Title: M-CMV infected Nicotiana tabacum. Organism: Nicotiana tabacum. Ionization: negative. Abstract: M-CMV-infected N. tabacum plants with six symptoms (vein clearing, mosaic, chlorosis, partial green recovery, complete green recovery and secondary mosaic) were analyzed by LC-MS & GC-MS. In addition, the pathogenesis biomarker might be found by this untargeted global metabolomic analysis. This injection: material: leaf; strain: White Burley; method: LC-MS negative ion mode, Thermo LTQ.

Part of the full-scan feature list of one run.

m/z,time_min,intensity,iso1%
90.0,6.10,1.7e3,-
861.6,6.11,4.8e3,-
943.6,6.11,2.1e3,-
989.5,6.11,1.3e3,-
986.4,6.11,1.2e3,-
757.7,6.12,3.1e3,-
859.8,6.12,3.1e3,-
957.6,6.12,2.9e3,-
369.6,6.12,2.2e3,-
714.7,6.12,1.6e3,-
231.2,6.12,1.2e3,-
203.1,6.12,9.0e2,-
371.2,6.12,5.2e3,-
409.3,6.12,5.1e3,-
849.2,6.12,4.9e3,-
966.5,6.12,2.7e3,-
654.4,6.12,2.6e3,-
150.1,6.12,2.6e3,-
98.0,6.12,2.2e3,-
677.8,6.12,2.2e3,-
452.6,6.12,1.9e3,-
451.5,6.12,1.8e3,-
108.0,6.12,1.7e3,-
799.5,6.12,1.7e3,-
349.3,6.12,1.5e3,-
361.5,6.12,1.4e3,-
434.5,6.12,1.3e3,-
674.9,6.13,6.0e3,-
391.0,6.13,5.1e3,-
325.5,6.13,3.4e3,-
367.5,6.13,3.1e3,-
392.0,6.13,3.0e3,-
733.7,6.13,2.7e3,-
697.7,6.13,2.4e3,-
126.0,6.13,2.3e3,-
746.9,6.13,2.3e3,-
609.6,6.13,2.2e3,-
904.8,6.13,2.0e3,-
443.4,6.13,2.0e3,-
291.3,6.13,1.9e3,-
891.3,6.13,1.8e3,-
465.8,6.13,1.6e3,-
794.8,6.13,1.6e3,-
715.5,6.13,1.5e3,-
386.7,6.13,1.5e3,-
120.0,6.13,1.4e3,-
625.6,6.13,1.4e3,-
604.9,6.13,1.3e3,-
828.8,6.13,1.2e3,-
936.6,6.14,6.5e3,-
834.7,6.14,6.5e3,39
460.6,6.14,5.7e3,-
819.3,6.14,4.7e3,-
789.0,6.14,4.2e3,-
823.9,6.14,4.1e3,-
465.4,6.14,2.3e3,-
677.0,6.14,2.1e3,-
738.6,6.14,1.5e3,-
753.6,6.14,1.1e3,-
567.7,6.14,1.0e3,-
409.5,6.15,5.7e3,40
519.6,6.15,5.6e3,-
641.5,6.15,3.5e3,-
587.7,6.15,3.0e3,-
801.6,6.15,2.8e3,-
228.2,6.15,2.2e3,-
182.2,6.15,2.0e3,-
355.3,6.15,1.9e3,-
755.4,6.15,1.8e3,-
715.9,6.15,1.4e3,-
267.2,6.15,1.3e3,-
432.5,6.15,1.1e3,-
862.0,6.15,6.6e3,-
824.8,6.15,5.9e3,59
683.8,6.15,2.1e3,-
802.2,6.15,2.0e3,-
193.2,6.15,1.4e3,-
690.8,6.15,1.2e3,-
806.4,6.16,5.8e3,47
722.7,6.16,3.1e3,-
787.7,6.16,3.0e3,-
282.4,6.16,2.5e3,-
688.7,6.16,1.8e3,-
861.0,6.17,7.4e3,-
927.7,6.17,6.8e3,-
803.8,6.17,2.7e3,-
857.7,6.17,2.7e3,-
919.1,6.17,1.9e3,-
585.7,6.17,1.7e3,-
737.7,6.17,1.6e3,-
902.1,6.17,1.4e3,-
907.2,6.17,1.2e3,-
421.6,6.17,1.1e3,-
144.2,6.17,5.0e3,-
776.7,6.17,4.1e3,-
707.6,6.17,4.0e3,71
751.5,6.17,3.4e3,-
507.8,6.17,2.3e3,-
895.1,6.17,2.2e3,-
778.9,6.17,1.7e3,-
